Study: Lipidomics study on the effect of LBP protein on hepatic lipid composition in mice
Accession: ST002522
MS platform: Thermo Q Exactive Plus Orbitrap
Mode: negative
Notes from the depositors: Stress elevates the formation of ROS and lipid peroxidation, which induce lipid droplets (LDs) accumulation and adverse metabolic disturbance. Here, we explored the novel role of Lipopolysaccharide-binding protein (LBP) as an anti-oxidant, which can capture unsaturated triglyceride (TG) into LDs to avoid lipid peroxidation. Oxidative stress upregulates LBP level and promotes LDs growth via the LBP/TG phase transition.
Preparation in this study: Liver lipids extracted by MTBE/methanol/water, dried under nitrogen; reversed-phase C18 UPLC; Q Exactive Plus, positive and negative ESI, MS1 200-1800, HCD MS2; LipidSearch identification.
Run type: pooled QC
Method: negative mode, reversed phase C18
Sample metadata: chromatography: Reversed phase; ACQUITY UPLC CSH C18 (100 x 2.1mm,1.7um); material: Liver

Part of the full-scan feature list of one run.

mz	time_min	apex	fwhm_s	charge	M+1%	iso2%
378.918	12.19	1.1e5	19	-	-	-
452.923	12.19	8.7e4	11	-	-	-
677.584	12.21	1.3e6	7	1	42	-
527.447	12.21	1.3e6	5	1	31	-
672.496	12.21	2.3e5	5	-	-	-
674.492	12.21	2.2e5	5	1	56	-
831.593	12.21	2.2e5	21	-	-	-
737.490	12.21	2.0e5	5	-	-	-
1018.742	12.21	1.9e5	7	-	-	-
698.587	12.21	1.5e5	7	1	51	-
384.935	12.21	1.3e5	9	-	-	-
724.610	12.21	1.2e5	8	-	-	-
879.594	12.21	1.0e5	13	-	-	-
725.609	12.21	9.5e4	8	-	-	-
243.160	12.21	9.4e4	18	-	-	-
798.602	12.23	8.8e5	8	1	64	14
1024.739	12.23	4.9e5	8	1	69	-
1031.735	12.23	2.4e5	5	1	64	-
886.751	12.23	2.4e5	7	1	45	-
848.618	12.23	2.3e5	8	-	-	-
871.659	12.25	1.1e6	5	1	47	-
808.666	12.25	7.1e5	5	1	51	-
968.651	12.25	5.3e5	5	1	56	-
990.649	12.25	4.8e5	5	1	55	-
213.668	12.25	3.8e5	5	-	-	-
1215.781	12.25	1.7e5	35	-	-	-
912.630	12.25	1.7e5	7	-	-	-
1105.749	12.25	8.9e4	10	-	-	-
780.593	12.28	6.9e5	7	-	-	-
927.679	12.28	6.3e5	7	1	58	26
301.222	12.28	3.0e5	15	-	-	-
992.727	12.28	2.9e5	8	-	-	-
995.667	12.28	1.4e5	8	-	-	-
223.134	12.28	1.0e5	74	-	-	-
729.615	12.30	1.5e6	7	1	54	12
822.601	12.30	7.6e5	7	1	49	-
1189.765	12.30	7.6e5	42	1	63	-
1336.209	12.30	6.0e5	4	-	-	-
732.616	12.30	5.2e5	7	1	41	-
734.630	12.30	4.1e5	9	1	37	-
716.600	12.30	3.0e5	8	1	45	103
938.784	12.30	3.0e5	8	1	83	-
792.592	12.30	2.3e5	5	-	-	-
726.524	12.30	2.2e5	8	1	51	-
724.526	12.30	2.1e5	7	-	-	-
728.632	12.30	2.0e5	7	-	-	-
1163.751	12.30	2.0e5	27	1	72	-
772.513	12.30	1.9e5	11	-	-	-
789.523	12.30	1.9e5	16	-	-	-
910.754	12.30	1.8e5	5	-	-	-
785.617	12.30	1.8e5	8	-	-	-
776.641	12.30	1.7e5	4	-	-	-
720.614	12.30	1.7e5	8	-	-	-
784.614	12.30	1.7e5	7	-	-	-
853.670	12.30	1.6e5	7	-	-	-
818.629	12.32	1.3e6	8	1	48	41
782.652	12.32	5.0e5	7	1	54	-
207.164	12.32	2.7e5	7	-	-	-
207.416	12.32	1.5e5	5	-	-	-
1216.785	12.32	1.3e5	34	-	-	-
207.170	12.32	1.3e5	7	-	-	-
230.020	12.32	1.1e5	9	-	-	-
786.529	12.32	1.1e5	16	-	-	-
207.139	12.32	8.3e4	67	-	-	-
247.118	12.32	8.2e4	16	-	-	-
335.051	12.32	8.0e4	16	-	-	-
964.632	12.34	3.5e5	7	1	50	-
942.635	12.34	2.7e5	8	1	50	-
700.609	12.34	2.1e5	7	1	43	-
867.668	12.34	2.1e5	7	-	-	-
618.583	12.36	6.4e5	7	1	40	-
642.551	12.36	4.9e5	7	-	-	-
901.664	12.36	4.2e5	7	1	45	-
920.677	12.36	1.4e5	7	-	-	-
201.113	12.36	1.3e5	125	-	-	-
776.572	12.36	1.2e5	5	-	-	-
719.601	12.36	1.1e5	9	-	-	-
229.144	12.36	8.5e4	75	-	-	-
703.600	12.39	6.6e5	5	1	51	-
344.135	12.39	7.9e4	37	-	-	-
939.680	12.41	4.1e5	5	1	62	-
848.642	12.41	8.7e4	5	-	-	-
856.623	12.43	4.9e5	5	1	55	-
1036.754	12.43	2.1e5	5	-	-	-
736.562	12.43	1.2e5	11	-	-	-
782.608	12.43	1.2e5	12	-	-	-
801.520	12.43	8.8e4	11	-	-	-
756.518	12.43	8.6e4	11	-	-	-
1055.732	12.45	2.4e5	11	1	86	-
945.692	12.45	9.1e4	11	1	81	-
785.652	12.48	1.2e6	7	1	50	14
686.577	12.48	2.9e5	8	1	47	-
862.664	12.48	2.2e5	11	1	64	-
975.637	12.48	2.1e5	8	-	-	-
990.600	12.48	9.8e4	8	1	72	-
1646.352	12.50	1.3e6	7	1	113	54
211.419	12.50	9.4e5	8	2	15	-
835.648	12.50	6.4e5	10	1	49	44
211.670	12.50	5.0e5	8	-	-	-
211.425	12.50	4.0e5	8	-	-	-
211.676	12.50	2.2e5	8	-	-	-
929.638	12.50	1.9e5	8	1	63	-
1032.612	12.50	1.3e5	8	1	56	-
227.128	12.50	1.1e5	124	-	-	-
993.608	12.50	8.7e4	7	-	-	-
806.610	12.52	5.2e5	7	1	55	-
831.608	12.52	4.8e5	6	-	-	-
708.617	12.52	3.6e5	7	-	-	-
697.543	12.52	2.8e5	7	1	37	-
1081.746	12.52	2.5e5	12	1	59	30
714.625	12.52	2.3e5	6	1	52	-
1714.338	12.52	2.3e5	8	1	120	79
1000.739	12.52	1.6e5	7	1	56	-
959.653	12.52	1.2e5	10	-	-	-
981.652	12.55	6.9e5	15	1	53	16
698.631	12.55	2.0e5	6	1	44	-
723.560	12.55	1.9e5	7	1	45	-
744.636	12.55	1.7e5	6	1	42	-
903.635	12.55	1.7e5	12	1	43	44
206.972	12.55	1.5e5	54	-	-	-
757.585	12.55	1.2e5	7	-	-	-
1783.327	12.55	1.0e5	8	-	-	-
667.608	12.57	6.5e5	5	1	23	-
820.645	12.57	4.8e5	8	1	51	18
1221.820	12.57	3.2e5	7	1	84	41
1049.638	12.57	2.7e5	15	1	41	-
780.589	12.57	1.7e5	8	1	47	-
1117.626	12.57	9.4e4	18	1	78	-
656.578	12.59	2.1e5	7	-	-	-
734.591	12.59	1.8e5	5	1	51	-
922.694	12.59	1.6e5	7	1	59	-
630.561	12.61	7.8e5	7	1	41	33
657.580	12.61	5.3e5	5	1	41	-
708.575	12.61	5.2e5	5	1	45	-
754.566	12.61	3.8e5	7	1	58	-
974.752	12.61	8.8e4	5	-	-	-
856.688	12.64	4.7e5	5	-	-	-
783.593	12.64	2.3e5	7	1	51	-
637.590	12.64	2.3e5	7	-	-	-
778.619	12.66	1.2e6	7	1	52	14
824.609	12.66	8.6e5	7	1	66	25
727.621	12.66	6.9e5	7	1	51	-
1180.795	12.66	3.2e5	6	1	66	22
749.641	12.66	2.7e5	7	1	52	-
1321.328	12.66	2.7e5	4	1	129	-
223.028	12.66	2.0e5	7	-	-	-
313.078	12.66	1.2e5	8	-	-	-
875.690	12.66	1.1e5	13	1	54	-
842.673	12.68	1.0e6	6	1	55	-
890.694	12.68	4.0e5	7	1	55	-
896.677	12.68	3.0e5	8	1	67	-
664.625	12.68	2.7e5	7	1	51	-
640.538	12.68	1.3e5	6	-	-	-
717.615	12.71	7.2e5	7	1	56	12
830.673	12.71	5.5e5	7	-	-	-
682.591	12.71	5.3e5	7	-	-	-
757.626	12.71	4.1e5	7	1	51	21
808.626	12.71	3.5e5	7	1	50	-
709.615	12.71	3.1e5	18	-	-	-
760.609	12.71	2.8e5	6	1	44	-
722.630	12.71	2.3e5	7	-	-	-
807.601	12.71	2.1e5	8	-	-	-
926.783	12.71	1.8e5	6	1	59	-
760.511	12.71	1.6e5	7	1	44	-
720.615	12.71	1.6e5	10	-	-	-
716.632	12.71	1.2e5	6	-	-	-
900.668	12.71	1.2e5	6	-	-	-
706.599	12.71	1.1e5	7	-	-	-
801.520	12.71	1.1e5	7	-	-	-
299.919	12.71	1.0e5	28	-	-	-
773.614	12.71	9.4e4	17	1	55	-
786.602	12.71	8.0e4	13	1	56	-
632.599	12.73	7.4e5	7	1	42	-
674.586	12.73	6.4e5	6	1	46	36
752.603	12.73	3.9e5	8	1	49	14
798.593	12.73	3.6e5	8	1	59	-
962.687	12.73	2.2e5	7	1	62	-
723.631	12.73	1.9e5	7	-	-	-
712.525	12.73	1.8e5	6	1	51	103
790.588	12.73	1.6e5	7	1	53	-
755.514	12.73	1.3e5	7	1	53	-
723.560	12.73	1.2e5	7	-	-	-
638.610	12.73	1.1e5	6	-	-	-
976.739	12.73	1.1e5	7	-	-	-
767.494	12.73	8.6e4	6	-	-	-
832.622	12.75	4.6e5	7	1	60	-
1031.735	12.75	1.2e5	10	1	49	-
740.641	12.75	1.2e5	10	-	-	-
756.591	12.78	7.3e5	10	1	43	-
868.689	12.78	4.0e5	6	1	48	-
730.576	12.78	2.4e5	8	1	35	-
1057.749	12.78	1.6e5	8	1	67	29
734.496	12.78	1.2e5	7	-	-	-
698.585	12.78	9.3e4	8	-	-	-
1479.953	12.78	7.9e4	20	-	-	-
257.176	12.78	7.9e4	22	-	-	-
606.584	12.80	4.6e5	7	1	33	-
652.525	12.80	2.2e5	7	-	-	-
688.507	12.80	1.3e5	6	-	-	-
686.510	12.80	1.2e5	6	-	-	-
